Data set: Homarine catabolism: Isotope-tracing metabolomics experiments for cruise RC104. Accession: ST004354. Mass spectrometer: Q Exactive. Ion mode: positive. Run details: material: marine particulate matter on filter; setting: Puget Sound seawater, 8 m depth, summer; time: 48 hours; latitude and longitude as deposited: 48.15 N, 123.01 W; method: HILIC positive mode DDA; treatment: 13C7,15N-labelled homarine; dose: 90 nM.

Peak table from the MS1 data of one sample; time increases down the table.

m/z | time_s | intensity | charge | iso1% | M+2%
699.7957 | 1478 | 9.2e4 | - | - | -
770.8132 | 1479 | 2.0e5 | - | - | -
94.5471 | 1479 | 1.3e5 | - | - | -
740.7834 | 1479 | 1.1e5 | - | - | -
835.7563 | 1479 | 9.6e4 | - | - | -
615.8135 | 1479 | 9.5e4 | - | - | -
561.8284 | 1480 | 2.8e5 | - | - | -
519.8374 | 1480 | 2.3e5 | - | - | -
128.9272 | 1481 | 2.1e5 | - | - | -
103.0869 | 1481 | 1.9e5 | - | - | -
98.0715 | 1481 | 1.1e5 | - | - | -
637.7956 | 1481 | 8.1e4 | - | - | -
119.0816 | 1482 | 2.2e5 | - | - | -
851.2912 | 1482 | 9.4e4 | - | - | -
252.0454 | 1482 | 8.5e4 | - | - | -
540.3484 | 1482 | 7.9e4 | - | - | -
65.0198 | 1482 | 4.2e5 | - | - | -
748.8318 | 1482 | 3.2e5 | - | - | -
128.5768 | 1482 | 1.4e5 | - | - | -
886.7662 | 1482 | 9.2e4 | - | - | -
832.3136 | 1483 | 3.5e5 | - | - | -
128.9262 | 1483 | 2.3e5 | - | - | -
572.8062 | 1483 | 1.3e5 | - | - | -
751.7741 | 1483 | 9.4e4 | - | - | -
665.3509 | 1483 | 7.9e4 | - | - | -
128.9702 | 1484 | 1.3e5 | - | - | -
686.8311 | 1484 | 1.1e5 | - | - | -
73.5323 | 1484 | 8.4e4 | - | - | -
707.8106 | 1485 | 3.6e5 | - | - | -
128.9333 | 1485 | 1.2e5 | - | - | -
525.8986 | 1485 | 9.5e4 | - | - | -
251.9441 | 1486 | 1.7e5 | - | - | -
86.0843 | 1486 | 8.5e4 | - | - | -
74.0607 | 1486 | 8.1e5 | - | - | -
802.3147 | 1486 | 8.5e4 | - | - | -
105.9878 | 1487 | 2.5e5 | - | - | -
832.8141 | 1487 | 2.3e5 | - | - | -
812.8044 | 1487 | 1.4e5 | - | - | -
447.3476 | 1487 | 1.1e5 | - | - | -
215.0884 | 1487 | 8.0e4 | - | - | -
739.3123 | 1488 | 8.8e4 | - | - | -
678.8151 | 1488 | 8.0e4 | - | - | -
885.2950 | 1489 | 1.9e5 | - | - | -
572.8061 | 1491 | 1.0e5 | - | - | -
611.3664 | 1492 | 1.2e5 | - | - | -
736.8380 | 1492 | 1.2e5 | - | - | -
655.3306 | 1492 | 1.4e5 | - | - | -
95.0496 | 1493 | 8.5e5 | - | - | -
129.3330 | 1493 | 3.7e5 | - | - | -
103.0869 | 1496 | 3.9e5 | - | - | -
202.9213 | 1496 | 3.3e5 | - | - | -
